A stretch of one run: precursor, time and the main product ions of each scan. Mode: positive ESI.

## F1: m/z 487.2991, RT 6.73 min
mz = { 79.0535,91.0529,95.0880,129.1029,157.0225,166.0925,175.0347,181.0459,193.0884,194.1092,217.1156,217.9777,227.1374,233.0759,263.0523,264.0491,279.1220,297.2451,303.1987,309.2120,312.1581,319.1094,355.2958,371.1582,375.1714,376.1558,383.8616,393.1877,421.0992,430.8621,431.2366,432.2373,437.8425,453.1994,471.3288,485.3586 };
i = { 18,16,12,16,12,13,16,17,12,15,17,18,26,17,100,47,14,15,13,17,13,15,13,14,98,21,21,14,14,16,90,18,12,22,18,23 };

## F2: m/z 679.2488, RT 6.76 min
mz = { 95.0511,97.0643,110.0900,123.0453,131.0890,145.0184,146.9106,169.0017,184.9957,234.9824,251.1267,265.0924,277.2220,301.1757,304.1922,323.1491,324.2255,332.2154,337.1077,338.1091,338.1559,339.1087,365.1353,366.1422,369.0761,369.3127,437.3284,439.2299,441.2083,449.2544,470.1591,520.1413,556.7777,600.1410,643.3288,677.4865 };
i = { 9,16,8,7,8,8,6,8,7,8,12,8,8,7,8,9,12,7,100,18,7,9,90,23,6,9,7,10,9,7,8,7,7,9,7,82 };

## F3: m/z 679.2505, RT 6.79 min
mz = { 101.0695,130.0646,130.0948,148.1178,160.0019,162.0865,229.1318,233.1892,256.0493,258.2387,277.0771,307.0316,336.1918,337.1053,338.1024,339.1194,341.1948,354.1569,365.1380,366.1438,366.1946,402.1778,407.1651,411.8695,421.1718,422.8635,479.2142,489.2643,498.2153,503.0742,610.6003,623.4051,641.6920,665.5187,675.3875,677.4899 };
i = { 6,6,6,5,6,9,8,7,6,6,6,7,6,45,6,7,5,8,100,43,9,7,5,9,6,6,7,11,6,6,6,6,8,5,5,13 };

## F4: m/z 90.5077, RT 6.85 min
mz = { 78.9636,79.0010,79.0970,79.9931,83.8723,84.9435,87.0023,88.0035,88.0247,88.1233,89.0022 };
i = { 5,11,4,5,7,7,7,100,7,9,26 };

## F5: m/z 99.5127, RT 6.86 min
mz = { 78.9976,85.0230,87.0045,88.0042,89.0016,97.0085,98.0070 };
i = { 15,17,15,94,32,100,14 };

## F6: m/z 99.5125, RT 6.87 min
mz = { 78.9989,83.9953,88.0051,89.0026,97.0102,98.0058 };
i = { 14,8,38,9,100,23 };

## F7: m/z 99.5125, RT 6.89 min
mz = { 78.9982,79.9996,83.9997,88.0073,89.0024,96.0338,97.0091,97.9862,98.0082 };
i = { 3,8,11,20,15,10,100,5,46 };

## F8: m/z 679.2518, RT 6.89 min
mz = { 109.1044,122.0682,137.1334,140.0821,176.9776,186.0765,187.1479,209.0472,213.0384,214.1557,233.0791,277.0231,277.2250,279.1229,280.1789,311.9234,322.2456,336.9341,337.1044,339.1204,364.8986,365.1380,366.1399,393.2136,397.1235,423.8130,469.3938,517.3390,528.6387,545.2709,588.9888,659.4462,676.4294,677.3361,677.4108,677.4816 };
i = { 8,6,8,5,6,7,8,5,8,7,6,6,9,6,6,9,5,7,53,8,7,100,24,5,10,6,8,7,7,6,5,7,6,6,7,8 };

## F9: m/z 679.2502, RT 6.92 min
mz = { 109.1034,111.0237,122.0318,128.9841,149.1367,166.1041,175.1141,181.8277,187.1522,219.9261,227.1360,228.0633,242.0278,253.1899,279.8548,283.2424,314.6859,337.1115,338.1078,365.1027,365.1347,366.1404,442.2259,454.6852,455.3476,467.2567,473.0749,502.6999,510.7940,524.2738,538.1321,550.7461,591.7352,677.4373,677.4717,677.5099 };
i = { 15,11,10,9,13,10,10,12,11,10,16,9,10,10,9,9,11,82,19,9,100,41,8,10,9,9,12,12,14,17,8,18,10,11,12,10 };

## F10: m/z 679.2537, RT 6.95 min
mz = { 94.0674,97.0702,119.0829,122.1022,123.1180,168.0127,181.0193,184.9889,209.0759,209.1380,216.1319,266.0103,293.1658,293.2087,308.2825,311.2054,337.1072,365.0903,365.1346,366.1347,374.8326,383.9212,429.0010,455.3901,458.9076,479.3412,489.8513,502.2835,521.3313,595.6167,624.2238,633.2378,663.4841,675.2773,675.5098,677.4550 };
i = { 8,9,8,9,8,10,9,7,9,10,10,12,9,7,10,11,65,11,100,20,11,14,8,9,8,7,8,8,10,11,12,9,9,8,9,14 };

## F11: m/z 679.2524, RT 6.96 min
mz = { 101.0695,123.0688,136.0511,147.1171,159.0639,175.0332,178.0100,200.9115,221.0367,221.1498,234.1983,237.1097,243.0987,259.1536,277.1123,277.2064,288.3366,333.7383,337.1082,338.1165,338.8408,341.3111,365.1390,367.6859,369.6863,375.3248,401.6793,421.3391,423.3201,446.7246,465.3372,472.3382,561.4484,585.3255,615.9518,632.6942 };
i = { 7,6,5,6,7,6,11,7,7,7,10,7,11,7,9,9,8,7,26,8,6,8,100,7,6,4,12,6,5,5,7,5,8,6,6,5 };

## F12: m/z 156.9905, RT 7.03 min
mz = { 76.9317,99.9391,100.0752,102.9443,110.0964,115.9643,124.0791,133.9763,137.9213 };
i = { 18,14,13,13,14,100,7,27,8 };

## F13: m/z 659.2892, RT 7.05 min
mz = { 115.9594,159.0124,167.0395,177.0883,181.0825,181.1358,191.9486,192.9173,197.1398,203.0231,203.1116,215.1421,256.0089,260.0257,269.9650,270.1632,312.1231,319.3626,322.9679,325.0826,337.1253,345.0802,345.2050,357.7245,362.8412,376.7266,391.1837,438.7895,456.7563,468.8149,525.3254,606.4147,621.3198,642.3751,656.4647,659.2918 };
i = { 4,4,5,6,5,4,6,6,7,4,4,4,4,4,4,5,4,4,5,5,4,5,6,7,4,4,4,7,6,5,4,4,5,5,4,100 };

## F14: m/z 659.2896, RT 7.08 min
mz = { 81.0292,118.0863,134.9788,137.0093,187.0758,191.1018,201.0932,229.1447,233.1716,235.8793,237.0718,241.1968,334.1769,387.2283,389.2580,404.0258,409.0074,438.2824,452.7594,454.3354,465.2298,467.3180,496.3308,498.9286,499.3232,525.3564,527.1975,553.3500,582.2450,592.2674,597.4222,616.2048,639.3039,641.4078,656.2869,659.2892 };
i = { 4,4,4,3,3,4,3,3,3,4,4,3,3,4,3,4,3,4,3,3,3,4,3,4,4,3,3,3,3,3,3,3,8,3,3,100 };

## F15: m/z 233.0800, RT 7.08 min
mz = { 90.9367,91.0556,115.9618,128.9883,134.9208,152.9344,156.9545,175.0073,178.0809,179.0030,190.9014,196.1037,221.1369,233.0801 };
i = { 12,18,15,15,5,15,15,12,7,10,13,10,17,100 };

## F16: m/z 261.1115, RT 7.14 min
mz = { 83.0850,159.9737,160.9704,160.9900,162.9782,167.9370,194.8690,202.8720,231.8898,235.0329,239.0297,239.8163,243.8833,246.8981,251.9235,261.1125 };
i = { 7,6,6,10,9,8,6,11,7,6,8,7,6,8,7,100 };

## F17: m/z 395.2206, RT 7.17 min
mz = { 95.0893,116.9710,118.9826,131.0029,134.9951,139.0053,144.9971,145.0174,154.9840,163.0124,169.0093,173.0168,174.9888,181.0542,183.0598,189.0061,191.0207,196.0742,198.9959,209.0854,265.0026,311.1425,313.1787,315.1724,329.1574,331.1748,332.1642,337.1109,349.1886,349.8418,350.1974,352.1942,367.2024,368.2028,369.2004,372.1952 };
i = { 20,34,31,52,26,18,18,36,22,19,22,35,91,21,28,80,36,22,35,28,20,20,22,26,18,73,19,36,100,18,24,24,62,34,20,22 };

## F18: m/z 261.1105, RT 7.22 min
mz = { 85.0982,87.0800,95.0795,97.1010,104.9825,107.9818,115.9649,135.0441,140.9870,170.0078,177.8567,179.0295,184.8695,187.1078,194.0052,200.1290,202.8660,209.0826,219.1773,226.1591,233.8965,241.0353,252.9137,261.1089 };
i = { 8,8,9,7,6,5,8,5,7,4,6,4,7,7,5,12,5,7,7,8,13,7,8,100 };

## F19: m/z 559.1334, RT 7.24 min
mz = { 80.0223,85.1023,112.0883,119.0822,121.1048,135.9300,167.0617,177.0879,185.0151,193.0040,207.0191,223.0935,225.0407,225.0643,226.0491,227.0406,245.0249,261.1045,261.1435,273.0569,287.0076,301.0781,303.0696,330.1654,338.8154,339.3026,357.0658,373.1023,374.1048,403.9688,457.9968,491.2735,515.4470,537.1830,557.1869,559.1289 };
i = { 5,5,6,4,6,6,4,5,4,5,5,5,6,7,6,10,6,5,6,6,6,8,6,5,7,5,5,10,6,5,7,5,5,6,10,100 };

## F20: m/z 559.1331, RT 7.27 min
mz = { 95.0132,113.0660,124.0654,162.1268,162.9677,187.0632,208.0399,209.0086,209.0355,223.0663,226.0322,232.1122,235.1320,244.8861,245.9382,261.1612,269.0053,269.7809,286.8132,287.0128,291.1183,299.3008,301.0664,313.2824,355.0793,356.0762,357.0519,357.0820,359.0524,373.1000,406.2438,410.2136,446.7422,491.2975,539.3898,559.1331 };
i = { 3,3,5,4,3,4,5,3,3,3,4,4,3,3,3,4,3,4,3,3,3,4,3,3,3,7,5,3,3,7,4,4,3,4,4,100 };

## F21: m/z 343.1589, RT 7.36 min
mz = { 83.0853,91.0593,105.0330,113.0967,132.9683,132.9937,135.0418,137.1060,155.0367,163.0747,164.0820,173.0648,179.0626,185.0817,188.9960,196.8818,215.8887,237.9000,241.0612,249.1061,255.9457,284.3194,297.8891,320.0693,337.8593 };
i = { 16,11,100,10,14,11,6,6,14,77,21,14,13,8,19,9,6,6,7,9,7,11,10,11,7 };

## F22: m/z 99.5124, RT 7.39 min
mz = { 78.9992,83.9967,88.0043,89.0039,97.0095,98.0051 };
i = { 7,5,35,23,100,7 };

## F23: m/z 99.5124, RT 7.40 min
mz = { 78.9992,88.0039,89.0021,93.0015,96.0058,97.0100,98.0061 };
i = { 8,42,17,5,3,100,21 };

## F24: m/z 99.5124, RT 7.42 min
mz = { 79.0014,88.0049,89.0025,97.0108,98.0052 };
i = { 12,24,24,100,17 };

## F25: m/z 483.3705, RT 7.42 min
mz = { 83.0793,95.0842,97.1009,105.0357,125.0688,125.0936,135.0833,162.1346,165.0910,165.1607,176.0150,180.1039,189.1080,195.9938,202.0946,213.1469,227.1310,239.2377,240.8197,252.1352,267.1442,276.0199,365.9440,377.7545,378.8137,397.1707,419.8551,423.3064,443.7719,479.5178,480.8981,481.2827,483.3711 };
i = { 10,18,29,8,9,9,14,13,7,7,7,10,8,5,7,9,19,8,11,8,6,14,7,10,8,8,7,3,10,6,5,5,100 };

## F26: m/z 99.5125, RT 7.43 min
mz = { 78.9974,83.9983,88.0042,89.0027,97.0101,97.9537,98.0082 };
i = { 15,8,40,11,100,4,12 };

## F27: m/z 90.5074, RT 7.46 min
mz = { 79.0017,83.9959,87.0118,88.0042,89.0023 };
i = { 20,38,18,100,20 };

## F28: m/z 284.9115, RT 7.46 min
mz = { 81.0762,107.0723,115.9615,116.9724,128.9662,133.1029,148.9717,162.0807,184.0888,195.8509,196.8700,202.8671,203.8942,204.8733,209.1980,210.8860,213.1125,215.0025,215.8902,220.8729,228.8968,233.8684,235.8989,238.8794,240.8763,243.8859,251.9142,256.8943,261.8160,261.8991,262.1528,262.8969,263.8908,278.9205,279.9057,281.9116 };
i = { 21,22,14,23,13,13,16,18,17,11,16,16,19,18,12,22,11,14,19,23,19,37,18,25,21,33,36,32,13,100,23,23,32,23,13,23 };

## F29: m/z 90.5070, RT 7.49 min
mz = { 79.0000,84.4998,88.0015,88.3731,88.3986,89.0036 };
i = { 84,59,100,32,22,59 };

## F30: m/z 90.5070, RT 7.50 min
mz = { 79.9978,83.9387,84.9426,88.0041,89.0040 };
i = { 9,9,8,100,11 };

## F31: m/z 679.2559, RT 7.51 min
mz = { 81.0733,121.0700,124.0621,136.9289,145.1017,169.0500,178.9822,205.0558,207.0669,210.1301,220.8815,235.0100,238.1229,254.0702,269.1452,277.0269,277.1170,287.8249,294.7535,300.8105,335.2268,337.1074,338.1111,365.0869,365.1404,366.1400,367.2344,387.1411,397.2756,447.3004,484.7447,570.0053,582.2316,603.3369,659.4226,676.4855 };
i = { 13,15,14,17,16,19,15,12,17,17,16,20,20,21,17,21,13,13,12,13,14,83,16,17,100,24,16,13,19,13,15,15,15,14,13,17 };

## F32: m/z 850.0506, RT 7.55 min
mz = { 88.0195,95.0831,137.0579,139.1103,170.9762,179.1509,180.9701,189.1293,194.9609,197.9593,218.9431,227.9274,228.9039,235.9799,239.0897,248.9090,267.0012,317.9433,337.1205,353.1794,369.3630,371.1090,398.8965,429.9552,457.3236,563.9437,600.3925,601.7497,675.9758,691.5800,706.8859,790.2870,807.9432,808.0040,808.0696,809.0054 };
i = { 12,11,11,11,12,16,11,11,15,12,12,28,12,11,15,17,12,18,12,15,16,19,12,12,12,11,14,13,11,11,12,11,12,100,12,41 };

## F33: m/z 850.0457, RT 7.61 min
mz = { 143.1091,175.0285,178.1047,181.0838,184.0751,184.9693,198.1441,227.9288,234.9192,253.0331,261.1697,287.1468,289.0852,309.1316,333.9794,335.0779,348.9807,371.0039,391.9371,393.0754,402.7397,409.2592,450.8990,460.9776,472.9611,473.0540,474.3218,482.9633,518.6563,563.9568,687.4542,766.4720,808.0060,808.9424,809.0270,810.0156 };
i = { 7,10,9,7,7,10,7,13,8,10,9,9,7,8,7,9,7,7,12,8,7,7,7,7,8,8,7,9,10,15,10,7,100,7,14,17 };

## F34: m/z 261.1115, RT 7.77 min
mz = { 81.0679,107.0843,110.9609,113.0593,118.9644,123.1189,144.9812,160.0874,182.9544,186.8823,194.0154,197.0121,226.1561,231.9010,233.9059,236.8973,237.8959,237.9674,238.8812,243.1776,243.8837,251.9082,253.9067,257.9013,261.1131 };
i = { 15,5,13,10,21,9,9,13,9,13,23,11,15,8,19,10,17,14,5,16,6,11,9,9,100 };

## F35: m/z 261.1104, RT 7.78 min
mz = { 111.0391,147.0599,168.9850,174.9871,192.8752,210.8838,215.8828,220.1150,226.8978,227.9742,230.8657,233.8687,233.8999,234.8995,236.9966,237.9901,238.8940,254.9256,254.9565,257.8866,258.8819 };
i = { 91,77,74,47,87,68,72,68,36,68,83,47,79,72,49,60,77,100,32,51,55 };

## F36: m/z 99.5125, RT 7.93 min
mz = { 79.0069,83.9992,85.0025,88.0042,89.0029,97.0101,97.9536,98.0068 };
i = { 3,16,7,46,17,100,7,6 };

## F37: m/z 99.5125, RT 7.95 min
mz = { 78.9961,83.9963,84.9954,88.0039,89.0015,91.9635,97.0102,98.0098 };
i = { 11,9,11,100,29,9,89,17 };

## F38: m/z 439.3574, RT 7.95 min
mz = { 77.0411,95.0852,96.0882,111.9009,116.9703,123.0449,123.1171,135.0823,135.1164,145.0627,149.0958,156.9987,159.1145,164.0636,173.0590,174.1298,175.1483,179.0729,185.1355,189.1650,205.1230,217.0015,229.1982,234.1975,240.8857,273.1819,300.1587,331.3049,335.2568,336.8130,369.8835,374.2029,405.8136,437.2191,437.3861,437.4554 };
i = { 34,30,40,24,28,38,32,24,33,36,70,28,24,31,25,31,100,38,39,24,24,26,30,35,36,30,32,25,31,25,45,28,36,36,44,24 };

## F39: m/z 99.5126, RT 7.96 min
mz = { 76.9330,78.9983,83.9973,88.0041,89.0003,96.9786,97.0093,97.9542,98.0071 };
i = { 5,13,9,41,7,6,100,5,20 };

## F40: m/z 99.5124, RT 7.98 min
mz = { 79.0009,88.0055,97.0097,97.0867,98.0082 };
i = { 27,64,100,9,50 };

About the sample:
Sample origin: Homo sapiens
Mass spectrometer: maXis
Study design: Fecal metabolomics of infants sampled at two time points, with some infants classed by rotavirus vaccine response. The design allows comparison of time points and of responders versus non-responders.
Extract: ethanol extraction
Recent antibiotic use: <1 month
Material: stool
Project: CMI - UVA Fecal Metabolomics 10.11.2018
